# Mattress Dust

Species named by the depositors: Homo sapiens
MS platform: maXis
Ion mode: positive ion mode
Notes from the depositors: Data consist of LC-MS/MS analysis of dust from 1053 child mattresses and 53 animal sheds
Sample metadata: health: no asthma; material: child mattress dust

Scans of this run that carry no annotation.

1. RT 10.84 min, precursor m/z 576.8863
strong (>30%): 576.8854
medium (5-30%): 177.1139

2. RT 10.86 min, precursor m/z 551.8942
strong (>30%): 133.0862 144.0756 166.0900 177.1127 188.1026 221.1397 377.2137 421.2418 525.2816
medium (5-30%): 265.1631 333.1876

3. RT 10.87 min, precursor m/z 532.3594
strong (>30%): 532.3572
medium (5-30%): 144.0769 177.1101 188.1085
weak (<5%): 133.0875 333.1900 421.2462 481.2632 530.4062

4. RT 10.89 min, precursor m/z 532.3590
strong (>30%): 532.3584
weak (<5%): 133.0875 144.0777 166.0925 177.1139 221.1361 513.3704 525.2875 529.4049

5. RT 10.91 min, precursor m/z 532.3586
strong (>30%): 532.3582
medium (5-30%): 177.1134 377.2162 481.2693 525.2859 529.4124
weak (<5%): 133.0891 144.0774

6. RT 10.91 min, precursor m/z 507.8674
strong (>30%): 133.0847 144.0762 166.0925 177.1127 221.1408 377.2120 437.2285 481.2693

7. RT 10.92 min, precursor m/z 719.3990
strong (>30%): 719.3978
weak (<5%): 255.2256

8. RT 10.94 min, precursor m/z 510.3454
strong (>30%): 510.3441
medium (5-30%): 133.0897 144.0750 166.0889 177.1106
weak (<5%): 333.1813 377.2095 481.2559

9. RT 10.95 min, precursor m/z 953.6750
strong (>30%): 953.6746

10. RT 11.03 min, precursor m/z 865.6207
strong (>30%): 865.6220
weak (<5%): 133.0844

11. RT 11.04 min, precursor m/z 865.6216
strong (>30%): 865.6212
weak (<5%): 133.0830

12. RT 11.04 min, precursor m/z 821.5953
strong (>30%): 821.5953
weak (<5%): 133.0857

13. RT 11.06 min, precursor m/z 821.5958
strong (>30%): 821.5958
weak (<5%): 133.0889

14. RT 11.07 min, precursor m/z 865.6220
strong (>30%): 865.6210

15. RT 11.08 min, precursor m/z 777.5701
strong (>30%): 777.5695
weak (<5%): 184.0752 775.5564

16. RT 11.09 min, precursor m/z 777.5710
strong (>30%): 777.5707
weak (<5%): 184.0762

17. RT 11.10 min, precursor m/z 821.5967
strong (>30%): 821.5972
weak (<5%): 184.0769

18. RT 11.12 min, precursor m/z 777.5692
strong (>30%): 777.5698
weak (<5%): 184.0735

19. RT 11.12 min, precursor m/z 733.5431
strong (>30%): 733.5436
weak (<5%): 184.0735 731.5204

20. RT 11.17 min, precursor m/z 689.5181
strong (>30%): 689.5172
weak (<5%): 687.4991

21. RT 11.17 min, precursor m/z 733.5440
strong (>30%): 733.5432

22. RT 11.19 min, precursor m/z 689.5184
strong (>30%): 689.5180
weak (<5%): 687.5098

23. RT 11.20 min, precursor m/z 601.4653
strong (>30%): 601.4651
weak (<5%): 601.6801

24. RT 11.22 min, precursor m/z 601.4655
strong (>30%): 601.4661

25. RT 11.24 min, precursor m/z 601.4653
strong (>30%): 601.4650
weak (<5%): 601.3412 601.5865

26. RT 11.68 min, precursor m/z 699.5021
strong (>30%): 699.5025
medium (5-30%): 311.2957

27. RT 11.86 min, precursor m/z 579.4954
strong (>30%): 579.4966
medium (5-30%): 282.2790 577.4061
weak (<5%): 577.5725

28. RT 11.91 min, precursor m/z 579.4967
strong (>30%): 579.4969
medium (5-30%): 282.2800 321.1632 577.4088 577.4913
weak (<5%): 489.3563 576.5808 577.5815

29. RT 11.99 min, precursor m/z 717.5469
strong (>30%): 717.5479
medium (5-30%): 255.2330 283.2614 713.5086 714.5139 715.5220

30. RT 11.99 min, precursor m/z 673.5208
strong (>30%): 673.5199
medium (5-30%): 283.2629 671.4953
weak (<5%): 269.2458

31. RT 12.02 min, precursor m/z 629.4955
strong (>30%): 629.4937
medium (5-30%): 627.4833
weak (<5%): 269.2428 283.2608

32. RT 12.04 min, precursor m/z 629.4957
strong (>30%): 629.4943
weak (<5%): 269.2474 283.2639 627.4808

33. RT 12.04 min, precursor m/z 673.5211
strong (>30%): 673.5197
medium (5-30%): 255.2356 283.2628 670.4911
weak (<5%): 671.4972

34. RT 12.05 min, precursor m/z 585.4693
strong (>30%): 585.4705
medium (5-30%): 583.4509
weak (<5%): 283.2691

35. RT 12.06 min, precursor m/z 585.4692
strong (>30%): 585.4693
medium (5-30%): 583.4533

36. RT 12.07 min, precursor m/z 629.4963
strong (>30%): 629.4945
weak (<5%): 627.4783

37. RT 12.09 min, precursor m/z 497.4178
strong (>30%): 494.5662 495.5688 497.4184
weak (<5%): 270.3164

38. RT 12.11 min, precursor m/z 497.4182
strong (>30%): 494.5654 495.5691 497.4182
weak (<5%): 270.3140 271.3175

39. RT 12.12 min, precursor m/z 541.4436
strong (>30%): 541.4440
medium (5-30%): 539.4254
weak (<5%): 538.5930 539.5854

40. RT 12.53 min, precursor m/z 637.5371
strong (>30%): 637.5367
weak (<5%): 284.2671
